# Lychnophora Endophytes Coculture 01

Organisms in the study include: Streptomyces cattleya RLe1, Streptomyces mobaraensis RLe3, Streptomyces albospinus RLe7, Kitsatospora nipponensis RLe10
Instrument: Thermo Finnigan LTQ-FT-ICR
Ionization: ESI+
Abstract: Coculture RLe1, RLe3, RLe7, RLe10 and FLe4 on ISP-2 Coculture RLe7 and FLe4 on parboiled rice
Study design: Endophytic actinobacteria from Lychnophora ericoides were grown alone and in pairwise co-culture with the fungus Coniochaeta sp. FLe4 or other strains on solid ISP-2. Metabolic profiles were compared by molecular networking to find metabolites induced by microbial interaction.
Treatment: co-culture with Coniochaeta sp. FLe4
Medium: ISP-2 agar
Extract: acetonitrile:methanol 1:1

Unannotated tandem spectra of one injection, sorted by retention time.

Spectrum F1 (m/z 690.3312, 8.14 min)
658.2083:100 659.2515:36 629.1470:26 509.1184:23 527.1237:19 671.1910:8 656.2964:6 630.1637:5 510.1457:5 672.1970:5 673.1315:4 365.0709:4

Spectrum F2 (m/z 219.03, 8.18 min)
201.0359:100 199.0191:62 200.0692:53 202.0505:37 185.0892:29 129.1230:20 72.0496:17 173.0916:15 90.1140:13 175.0892:11 148.0947:10 147.0338:10 160.0799:9 130.0689:9 203.0192:9 171.0386:9 119.0578:9 190.9444:7 188.9783:7 161.0796:6 205.1207:6 197.2535:5 189.8464:5 186.2243:5 132.0928:5 187.0908:4 143.0796:4 116.0918:4

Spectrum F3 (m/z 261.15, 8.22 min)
149.0606:100 131.0516:19 148.1281:16 150.0310:14 243.1228:12 244.0928:10 185.0230:8 201.0654:8 242.1262:7 129.1183:6 245.0789:5 213.0801:4

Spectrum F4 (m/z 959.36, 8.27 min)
733.1951:100 734.1713:48 715.1530:28 717.1852:22 735.1643:19 716.2009:11 939.1576:10 940.1997:7 718.2344:7 509.1192:7 736.2714:6 942.2899:6 491.0618:5 941.2368:5 845.2057:5

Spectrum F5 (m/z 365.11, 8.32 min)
347.0811:100 305.0374:58 203.0064:55 201.1564:27 275.0529:23 348.1135:20 273.1636:19 345.1216:19 306.0374:18 346.0800:15 173.0890:12 246.8858:10 199.1384:9 245.0526:8 319.1741:7 307.1349:7 274.2136:6 349.1396:6 246.1888:6 335.0949:6 354.0562:5 275.9756:5

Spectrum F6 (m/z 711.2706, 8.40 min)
675.1080:100 693.1925:77 579.0294:54 676.1371:37 694.1442:35 580.0581:16 451.0565:15 466.9732:12 681.2698:11 692.3232:11 469.1046:10 651.1817:10 695.1733:9 405.0369:8 597.1102:6 581.0609:6 561.0956:5 487.0090:5 678.2861:5 677.1547:5 596.4341:5 433.1499:4 452.0826:4

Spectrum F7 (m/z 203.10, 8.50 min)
185.0304:100 86.0445:62 186.0350:61 145.0339:48 192.1849:45 183.1056:38 128.9247:32 143.0124:27 194.2006:26 187.0487:25 157.0057:25 170.9459:24 158.0664:22 132.0062:20 168.9827:20 184.0414:20 160.9298:17 116.1265:14 60.0492:13 155.0558:12 172.1260:12 175.0408:11 169.8661:10 147.0681:10 159.0357:10 85.0604:9 173.1348:9 90.0860:9

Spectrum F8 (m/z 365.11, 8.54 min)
347.0785:100 305.0847:63 203.0223:62 275.1002:30 273.2083:28 201.0826:24 348.0989:20 306.1164:17 345.0611:17 346.0680:15 274.3099:12 246.9325:11 245.0566:9 173.0912:7 199.1111:6 98.9524:6 204.1134:6 319.1482:5 185.1149:5 246.2219:5 349.0663:4 307.1913:4

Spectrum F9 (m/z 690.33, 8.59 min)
658.2277:100 659.2423:36 509.1467:26 629.1798:24 527.1237:21 671.1488:8 630.2125:7 656.3210:6 673.2107:6 510.2017:5 672.1971:5

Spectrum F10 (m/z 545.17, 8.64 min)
365.1053:100 525.1851:17 527.1696:16 526.1763:16 528.1142:16 511.2001:15 409.2579:11 454.7809:7 512.2310:7 531.9861:6 415.0938:6 529.1033:6 429.1004:6 366.0712:6 501.2062:6 513.2270:6 499.1773:5 453.7806:5 514.1609:5 158.1514:4 431.0669:4 414.1857:4 413.1711:4

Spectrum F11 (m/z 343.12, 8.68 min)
326.1006:100 325.0749:96 324.1094:59 327.0765:54 162.0411:35 323.0775:24 163.1070:18 295.1721:18 312.9604:16 284.1864:14 332.9333:13 228.1215:13 200.1300:12 312.2701:12 332.0346:12 311.1289:12 116.0051:11 148.1389:11 252.2624:11 253.0864:10 328.3814:9 213.0723:9 211.0479:9 281.1262:9 264.9895:9 210.0566:8 285.1700:8 227.1271:8

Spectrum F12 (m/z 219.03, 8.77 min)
201.0210:100 199.0733:68 201.9799:44 200.0692:41 185.1284:26 129.0466:20 90.1237:12 171.1766:11 86.0758:11 173.0543:11 175.0486:10 147.0224:10 148.0533:9 205.1460:9 119.0739:8 160.0470:7 207.9785:7 174.1656:7 209.8528:7 208.8537:6 189.1508:6 130.0400:6 202.9224:6 159.0248:5 186.1265:5 143.0897:5 116.1293:4

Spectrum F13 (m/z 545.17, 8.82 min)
365.0824:100 526.1840:19 527.1576:18 525.1914:15 528.1450:15 511.2021:14 529.1781:9 409.1356:9 453.9120:8 454.8701:7 415.1451:6 512.1840:6 532.0466:6 501.1434:6 366.0322:6 514.1302:5 430.2178:5 428.1384:5 486.4049:5 499.1723:5 429.1753:4 513.0948:4 452.8548:4 414.2071:4

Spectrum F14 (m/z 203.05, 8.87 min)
184.9887:100 86.0448:69 192.2278:68 186.0309:59 145.0118:46 183.0842:44 129.0386:36 169.1295:31 157.0226:30 194.1952:26 142.9942:24 187.0469:24 132.1558:21 158.1287:21 184.0697:21 171.0431:16 160.9713:16 116.0316:15 147.1673:15 174.9677:14 172.0652:12 155.0530:12 84.9715:10 172.9884:9 90.1074:9 144.1453:9 159.1067:7 133.1677:7

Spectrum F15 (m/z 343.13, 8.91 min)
326.1122:100 325.0614:91 327.0649:51 324.1165:48 162.0601:33 312.8527:24 323.0697:24 163.1421:19 295.1406:16 332.8492:14 252.8643:12 228.0464:12 333.8792:11 116.0498:11 251.9761:11 200.2095:10 284.1877:10 210.0840:10 283.1037:9 265.0938:9 297.0555:9 148.1091:9 229.0473:9 213.1075:8 281.0974:8 332.0261:8 299.0740:7 298.1602:7

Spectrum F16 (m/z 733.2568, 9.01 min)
509.1377:100 715.1874:45 510.1118:25 716.2034:20 491.1018:20 511.1297:8 717.1663:8 714.1277:7 713.1924:7 492.1104:6 699.2991:6 621.1849:5 671.3079:4

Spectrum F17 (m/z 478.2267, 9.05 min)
460.1434:100 387.1933:77 459.1242:58 461.2260:50 447.2297:47 458.1277:46 388.1932:37 358.1408:26 370.1158:23 286.2106:22 134.1426:21 419.0570:20 418.2481:20 446.1450:20 462.2581:20 167.1417:19 386.3345:18 312.1851:17 297.1400:16 302.1381:15 298.2371:14 317.1209:14 416.1631:13 310.1849:13 272.1602:13 434.2272:13 450.1353:13 440.0628:13

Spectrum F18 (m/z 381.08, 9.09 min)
290.1579:100 201.0777:27 363.0946:25 361.1062:23 173.0623:18 267.1270:17 362.1163:15 199.0993:13 364.0702:9 289.3210:9 291.2933:9 365.0687:7 347.0517:6 175.1248:5 335.1164:4 348.1676:4

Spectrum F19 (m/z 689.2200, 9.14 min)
658.2211:100 509.1361:25 629.1970:23 527.1848:19 671.1622:9 656.2852:7 630.1852:6 672.2191:5 510.1605:4 528.1699:4

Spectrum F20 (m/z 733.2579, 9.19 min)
509.0948:100 715.1881:47 510.1348:25 716.1637:21 491.1295:18 717.1697:10 511.1379:7 714.0980:7 699.2919:6 492.1700:5 713.2388:5 621.1521:5 671.1140:4

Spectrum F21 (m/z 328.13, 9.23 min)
310.2496:100 311.2866:22 148.1647:15 317.3127:13 211.0317:12 309.1075:9 250.9368:6 235.7411:6 308.1298:5 239.1493:5 312.2505:5 265.1215:5 133.0449:4 272.0348:4 319.3825:4

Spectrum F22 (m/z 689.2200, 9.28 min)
658.2205:100 509.1149:28 629.1852:25 527.1989:23 671.2118:8 656.2710:7 630.1558:6 510.1181:5 672.1703:5 528.1571:5 599.0577:4 365.1392:4

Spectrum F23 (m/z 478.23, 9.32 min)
387.1974:100 460.1768:96 459.3090:69 447.2852:58 461.1440:57 458.2674:49 386.2761:33 388.2153:26 418.2722:22 358.1438:22 450.2110:21 298.1327:20 317.0785:20 286.1874:20 167.1554:20 462.2416:20 312.1678:19 446.1859:18 370.0836:17 134.0375:17 297.1292:16 302.0953:15 262.1438:15 419.1112:14 272.2841:14 247.1252:14 306.1433:14 310.1460:14

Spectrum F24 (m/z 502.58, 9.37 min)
313.0906:100 486.1737:82 484.1591:71 483.1774:60 485.1681:52 482.2031:44 387.1667:20 322.9899:18 412.3119:16 386.1954:16 320.9898:15 370.0588:14 344.1470:13 411.1746:13 341.1158:12 441.2417:11 373.1423:11 385.1376:11 470.3973:10 456.1412:9 413.1781:9 440.3889:9 487.1700:9 410.3133:9 383.1181:9 491.9556:9 457.1200:8 458.1216:8

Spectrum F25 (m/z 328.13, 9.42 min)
310.2796:100 311.2702:21 148.0769:21 317.2846:15 309.1408:10 211.1051:9 235.8337:7 272.0234:6 239.0242:6 250.9219:6 308.1035:6 281.1739:5 213.1158:5 279.2619:5 318.3665:5 312.2526:5 133.0665:5

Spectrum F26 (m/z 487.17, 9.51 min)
469.1223:100 451.1112:71 470.1964:41 324.8943:31 468.1374:29 427.1240:19 467.2246:17 396.7875:15 373.1259:13 395.8467:12 452.1661:12 395.0584:9 371.1899:9 307.0884:9 356.1646:8 466.4903:7 306.0837:6 355.3064:6 471.2596:6 372.1055:6 443.2929:6 426.0882:5 370.3820:5 365.1010:5 450.4962:5 453.3120:5 425.1441:5 428.0436:5

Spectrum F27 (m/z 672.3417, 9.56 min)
640.2531:100 642.2372:47 641.2599:37 572.2548:17 654.2513:6 655.2391:4 573.2746:4

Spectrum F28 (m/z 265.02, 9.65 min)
204.9389:100 222.7729:15 245.0570:15 247.0478:8 246.0497:7 248.0514:6 205.9428:6 219.0093:6 200.1386:5 222.1315:4

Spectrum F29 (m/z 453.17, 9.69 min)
435.0967:100 362.0229:79 362.8752:66 436.0960:44 434.1414:42 422.3544:40 433.1774:33 305.0410:23 363.8148:21 426.9875:18 361.1807:18 437.1225:18 393.0993:9 442.0568:9 407.0662:9 419.2727:8 184.0898:8 443.0791:7 306.0854:7 373.1174:7 323.2589:6 258.2001:6 416.1078:6 421.3276:6 424.2739:5 391.1439:5 409.1877:5 350.2075:5

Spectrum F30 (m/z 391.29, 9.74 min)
373.0801:100 372.1171:74 374.1112:73 371.1215:53 281.1280:51 149.0000:43 112.9091:31 278.9516:30 260.8942:27 356.1418:22 301.0732:21 243.1406:20 375.0816:18 299.1512:16 368.4232:16 248.0919:15 376.6866:15 380.2428:15 355.1234:14 381.3190:13 244.0547:13 359.1961:13 297.9960:12 331.0881:11 375.8188:11 167.0323:11 245.0997:11 344.9713:10
